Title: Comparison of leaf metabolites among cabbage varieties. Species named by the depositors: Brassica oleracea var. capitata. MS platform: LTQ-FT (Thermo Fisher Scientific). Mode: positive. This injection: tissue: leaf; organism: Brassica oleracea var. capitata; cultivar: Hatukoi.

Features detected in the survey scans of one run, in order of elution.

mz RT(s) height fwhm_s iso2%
308.002 7 6.6e5 10 -
609.271 7 2.6e5 7 -
311.002 7 8.0e4 11 -
308.000 13 8.1e5 7 -
309.997 13 7.1e5 7 32
610.284 13 5.9e5 7 -
810.373 13 1.8e5 7 -
810.398 13 1.6e5 7 -
307.998 13 1.5e5 7 -
309.995 13 1.3e5 7 -
307.994 13 1.1e5 7 89
540.612 13 1.0e5 7 -
265.953 13 9.2e4 7 -
267.951 13 8.5e4 7 -
235.179 13 7.4e4 11 -
818.915 13 7.0e4 7 -
308.005 26 8.1e4 8 -
308.002 32 8.1e5 10 -
307.998 35 1.5e5 6 -
309.994 35 1.3e5 6 -
307.994 35 1.1e5 8 86
311.995 36 3.2e5 17 -
609.282 42 3.1e6 7 6
810.418 42 1.6e6 6 -
308.000 42 1.4e6 7 78
235.181 42 4.8e5 9 -
1101.703 42 4.7e5 9 20
540.613 42 2.3e5 6 -
376.038 42 2.2e5 9 76
810.377 42 2.0e5 7 -
309.004 42 1.8e5 9 94
818.417 42 1.5e5 6 -
265.954 42 1.2e5 7 -
267.951 42 1.1e5 7 -
625.278 42 1.1e5 9 -
1118.727 42 6.9e4 20 -
308.002 44 1.3e6 7 82
609.272 44 5.1e5 12 -
810.401 44 2.5e5 7 -
265.954 44 1.0e5 12 -
267.952 44 1.0e5 10 -
378.035 49 6.6e4 11 -
308.002 58 2.4e5 11 -
376.038 65 7.4e4 18 -
308.001 77 1.2e6 8 -
1101.700 77 6.6e5 13 24
235.180 77 4.7e5 5 -
311.995 77 3.3e5 5 -
810.375 77 2.4e5 13 -
307.998 77 2.1e5 6 -
378.035 77 1.8e5 5 -
307.994 77 1.5e5 6 -
265.954 77 1.5e5 13 -
309.991 77 1.4e5 13 -
309.995 77 1.3e5 6 39
811.403 77 1.1e5 6 -
235.179 77 1.0e5 6 -
610.261 77 9.3e4 13 -
1360.765 77 6.9e4 12 -
609.281 82 3.3e6 12 6
311.995 82 3.7e5 9 -
309.004 82 1.9e5 12 9
267.951 82 1.3e5 12 -
1361.267 82 1.2e5 12 -
810.437 82 1.1e5 12 -
810.339 82 8.5e4 10 -
1118.725 82 8.3e4 12 24
1361.769 82 7.8e4 12 -
235.183 82 6.3e4 10 -
810.417 84 1.4e6 12 -
308.001 84 1.3e6 7 85
235.181 84 4.9e5 9 -
810.400 84 2.2e5 13 -
376.038 84 2.1e5 12 90
540.613 84 1.6e5 12 -
818.415 84 1.4e5 12 -
625.277 84 1.1e5 13 -
609.302 84 1.0e5 13 -
1217.559 84 7.7e4 15 -
311.995 112 1.0e5 9 -
307.997 115 9.3e4 14 -
307.994 115 7.3e4 27 -
309.991 115 6.3e4 27 23
235.180 122 3.4e5 12 -
311.001 122 1.2e5 5 -
609.281 123 2.0e6 18 6
810.417 123 1.1e6 11 -
309.998 123 7.4e5 16 31
1102.703 123 2.1e5 21 -
810.375 123 1.4e5 21 -
818.415 123 1.1e5 11 -
540.613 123 1.0e5 7 -
265.954 123 8.7e4 11 -
267.951 123 7.9e4 11 -
309.005 123 7.3e4 7 -
625.277 123 6.7e4 18 -
235.179 134 6.2e4 19 -
609.281 144 2.1e6 8 -
810.417 144 1.1e6 5 -
308.001 144 9.2e5 11 80
311.995 144 2.4e5 7 7
810.400 144 1.6e5 7 -
810.376 144 1.5e5 5 -
376.038 144 1.4e5 8 89
311.001 144 1.3e5 7 32
540.613 144 1.2e5 5 -
818.415 144 1.1e5 5 -
267.951 144 8.9e4 7 -
265.954 144 8.2e4 8 -
236.184 144 7.6e4 8 -
625.277 144 7.1e4 7 -
609.280 157 2.2e6 11 -
810.416 157 1.1e6 10 -
308.001 157 9.0e5 11 82
235.180 157 3.6e5 18 -
311.995 157 2.2e5 11 7
810.399 157 1.7e5 10 -
376.038 157 1.6e5 7 -
540.612 157 1.2e5 10 -
818.414 157 1.1e5 10 -
267.951 157 8.4e4 11 -
1361.264 157 8.0e4 11 -
810.373 160 1.5e5 11 -
265.954 160 7.5e4 11 -
307.994 160 7.3e4 14 91
625.276 160 7.0e4 11 -
376.038 168 1.4e5 14 -
309.004 168 1.3e5 13 -
540.613 168 1.0e5 8 -
265.953 179 7.6e4 8 -
609.281 181 3.0e6 7 6
810.416 181 1.4e6 7 -
308.001 181 1.3e6 7 80
1101.699 181 4.5e5 9 21
311.995 181 3.1e5 7 8
540.612 181 2.2e5 7 -
810.399 181 2.1e5 7 -
810.374 181 2.0e5 7 -
376.038 181 2.0e5 7 80
818.414 181 1.6e5 7 -
267.951 181 1.1e5 9 -
625.276 181 1.1e5 7 -
236.184 181 8.9e4 7 -
1118.724 181 6.8e4 9 18
1360.763 181 6.7e4 7 -
308.001 182 4.6e5 17 -
810.374 191 1.6e5 10 -
810.399 191 1.4e5 10 -
376.038 191 1.3e5 10 -
307.998 191 1.2e5 10 -
609.269 191 1.1e5 27 -
540.612 191 6.5e4 6 -
810.417 208 1.3e6 13 -
308.001 208 1.2e6 11 -
311.995 208 2.9e5 11 9
609.293 208 2.0e5 18 -
540.613 208 1.6e5 8 -
378.035 208 1.5e5 16 -
311.001 208 1.5e5 10 -
818.916 208 1.1e5 13 -
609.238 208 8.9e4 8 -
236.184 208 7.8e4 34 -
1361.767 208 7.2e4 13 -
609.281 213 2.8e6 13 6
308.000 213 1.1e6 7 -
309.998 213 9.2e5 13 4
1101.699 213 5.4e5 7 23
235.180 213 4.2e5 15 -
810.373 213 2.3e5 7 -
810.399 213 2.3e5 7 -
376.038 213 1.8e5 23 -
307.998 213 1.7e5 7 -
818.415 213 1.5e5 13 -
309.995 213 1.5e5 7 -
265.954 213 1.2e5 11 98
540.947 213 1.1e5 7 -
235.179 213 1.0e5 7 -
625.277 213 9.5e4 13 -
1360.764 213 6.2e4 13 -
311.995 224 1.0e5 13 -
810.377 231 1.2e5 8 -
307.997 231 1.2e5 8 -
810.401 231 1.1e5 9 -
609.293 231 1.1e5 9 -
309.994 231 7.9e4 8 -
307.994 231 7.7e4 21 -
309.991 231 7.0e4 8 -
311.995 234 2.0e5 15 -
378.036 234 1.1e5 21 -
311.001 234 9.6e4 15 -
1101.671 234 6.9e4 15 -
609.281 253 2.7e6 7 6
810.417 253 1.3e6 7 -
308.001 253 1.1e6 8 82
235.180 253 4.3e5 8 -
1101.700 253 4.2e5 7 24
311.995 253 2.9e5 7 9
376.038 253 1.9e5 7 89
309.004 253 1.5e5 7 -
311.001 253 1.5e5 7 -
540.613 253 1.4e5 5 -
818.415 253 1.3e5 7 -
265.954 253 1.1e5 7 -
267.951 253 1.1e5 7 -
625.277 253 8.9e4 7 -
1118.725 253 7.1e4 7 32
1218.563 253 6.3e4 9 -
810.400 255 2.1e5 5 -
810.375 255 1.9e5 5 -
265.954 255 9.8e4 9 -
235.179 255 7.3e4 8 -
235.180 265 1.6e5 14 -
235.180 277 2.3e5 7 -
378.035 277 7.9e4 13 -
311.995 278 1.3e5 20 -
265.954 280 1.6e5 12 -
312.998 280 8.2e4 9 -
609.281 281 5.0e6 11 6
810.417 281 2.3e6 11 -
1101.701 281 6.9e5 11 23
235.181 281 6.7e5 8 -
311.995 281 5.4e5 10 7
540.613 281 3.6e5 10 -
376.038 281 3.1e5 11 94
818.416 281 2.3e5 11 -
1101.670 281 2.0e5 13 17
267.951 281 1.9e5 11 -
625.277 281 1.8e5 10 -
1118.726 281 1.1e5 11 -
1360.768 281 1.1e5 10 -
641.272 281 9.1e4 11 -
551.855 281 8.4e4 8 -
534.938 281 6.4e4 8 -
1114.557 281 6.4e4 17 -
607.266 281 6.2e4 11 -
308.001 283 2.1e6 8 85
810.377 283 3.0e5 11 -
265.954 283 1.6e5 10 -
1217.560 283 1.0e5 21 34
235.179 284 1.5e5 7 -
610.273 284 1.0e5 8 -
235.176 284 7.7e4 10 -
311.991 284 7.5e4 11 49
309.004 287 1.7e5 15 -
311.001 288 2.1e5 21 -
308.001 294 1.6e6 19 -
235.181 294 4.7e5 15 -
267.951 294 1.2e5 6 -
235.180 305 2.5e5 8 -
609.270 305 1.1e5 24 -
378.035 305 9.5e4 8 -
308.002 315 5.3e5 7 -
235.180 315 3.0e5 8 -
311.995 316 1.9e5 5 -
378.035 316 1.1e5 11 -
311.001 316 1.1e5 11 -
810.437 316 6.6e4 9 -
235.181 321 1.4e5 7 -
810.417 325 7.6e5 16 -
308.000 327 5.1e5 8 99
235.180 327 2.6e5 23 -
311.995 327 1.6e5 9 -
810.901 327 1.1e5 8 -
810.375 327 1.0e5 9 -
307.997 327 8.7e4 8 65
307.994 327 6.8e4 8 82
810.418 346 1.2e6 13 -
235.181 346 3.9e5 7 -
818.416 346 1.4e5 13 -
540.947 346 8.9e4 9 -
1361.771 346 8.2e4 13 -
609.281 351 3.0e6 13 6
308.001 351 1.3e6 13 84
235.180 351 4.6e5 10 -
311.995 351 3.4e5 13 9
378.036 351 1.8e5 13 27
311.001 351 1.7e5 13 32
810.377 351 1.7e5 13 -
540.613 351 1.6e5 8 -
811.923 351 1.5e5 13 -
267.951 351 1.2e5 13 -
265.954 351 1.1e5 13 -
818.918 351 1.0e5 13 -
625.277 351 9.6e4 13 -
236.184 351 8.8e4 18 -
1360.769 351 8.0e4 8 -
810.338 351 7.6e4 13 -
810.400 362 1.7e5 7 -
307.998 362 1.2e5 7 95
540.612 362 8.5e4 10 -
307.994 362 8.2e4 7 -
267.951 362 7.7e4 9 -
235.179 362 6.4e4 10 -
235.180 364 3.0e5 10 -
609.270 364 1.0e5 16 9
235.182 369 6.4e5 14 -
325.118 377 2.7e5 12 -
427.095 377 6.8e4 9 -
1189.433 378 8.7e4 7 -
494.153 382 2.1e5 29 -
723.195 382 1.8e5 21 -
276.119 384 3.7e5 10 -
618.235 384 3.1e5 7 -
276.117 384 9.7e4 10 -
458.186 386 3.7e5 7 -
490.176 387 3.7e5 12 -
685.239 387 1.4e5 10 -
649.218 387 8.7e4 7 -
343.123 387 7.0e4 10 -
264.071 391 4.2e5 14 -
264.069 391 8.0e4 12 -
264.066 391 6.8e4 12 -
360.150 393 4.4e5 27 3
504.192 393 3.4e5 6 -
702.266 393 2.3e5 21 -
1044.382 393 9.7e4 18 -
381.079 394 3.1e5 33 -
677.180 394 1.1e5 7 -
489.192 394 8.7e4 23 -
335.064 394 8.6e4 7 -
623.214 396 6.5e4 10 -
522.202 399 1.3e5 8 -
380.032 399 7.2e4 18 -
242.087 405 1.3e5 14 -
263.016 405 9.7e4 14 -
424.040 412 5.8e5 8 -
424.035 412 8.5e4 10 -
664.116 412 7.6e4 9 -
308.091 414 7.7e5 9 -
308.088 414 1.7e5 9 -
308.085 414 1.4e5 9 -
159.111 414 7.7e4 9 -
1495.810 414 6.9e4 7 -
356.155 417 8.1e4 9 -
380.032 428 7.9e4 18 -
235.180 437 1.5e5 88 -
360.150 452 6.9e4 66 -
210.061 482 8.6e4 41 -
235.180 487 1.5e5 29 -
380.032 507 9.0e4 129 18
308.091 602 1.2e6 5 -
308.088 602 3.2e5 5 -
308.085 602 2.4e5 5 -
377.068 605 1.5e5 8 -
210.061 613 1.9e5 14 -
402.087 613 9.8e4 14 -
409.019 615 9.1e4 14 -
210.061 620 1.0e5 6 -
259.092 650 7.1e4 14 -
613.159 675 6.2e4 17 -
307.083 677 1.0e5 17 -
173.128 724 2.6e5 8 -
173.128 727 3.2e5 5 -
384.222 727 1.1e5 13 -
173.128 729 2.9e5 10 -
263.142 732 2.4e5 14 -
182.081 734 9.2e4 6 -
223.108 734 7.5e4 6 -
377.041 736 6.5e4 295 -
297.039 738 9.5e4 15 -
384.222 752 7.5e5 11 -
384.218 752 1.3e5 9 -
384.213 752 1.2e5 9 -
416.194 752 6.4e4 8 -
173.128 754 2.6e5 11 -
505.249 767 6.1e5 8 -
270.154 767 5.5e5 10 -
253.128 767 3.0e5 10 -
270.154 767 1.4e5 29 -
270.150 767 9.6e4 8 -
253.126 767 8.8e4 10 -
298.186 767 6.4e4 10 -
798.287 779 1.6e5 9 -
781.261 779 1.6e5 9 -
235.180 809 1.7e5 138 -
235.180 824 1.7e5 14 -
325.139 825 6.5e5 7 -
325.137 825 1.0e5 17 -
235.180 849 1.9e5 11 -
506.186 869 8.0e4 10 -
482.089 873 1.0e5 14 -
385.106 873 7.7e4 14 -
166.086 880 3.0e5 8 -
235.180 880 1.9e5 31 -
207.112 881 3.8e5 11 -
207.111 881 7.5e4 11 -
207.109 881 6.6e4 11 -
207.113 883 3.3e5 10 -
166.086 883 2.3e5 10 -
630.141 886 7.6e4 17 -
660.113 888 9.3e4 5 -
659.913 888 7.2e4 7 -
482.089 890 1.9e5 12 9
385.106 890 1.5e5 9 -
471.103 890 7.7e4 10 -
220.118 908 8.6e4 11 -
354.078 915 3.1e5 10 5
235.180 921 2.2e5 41 -
235.180 929 2.3e5 19 -
235.180 966 2.4e5 17 -
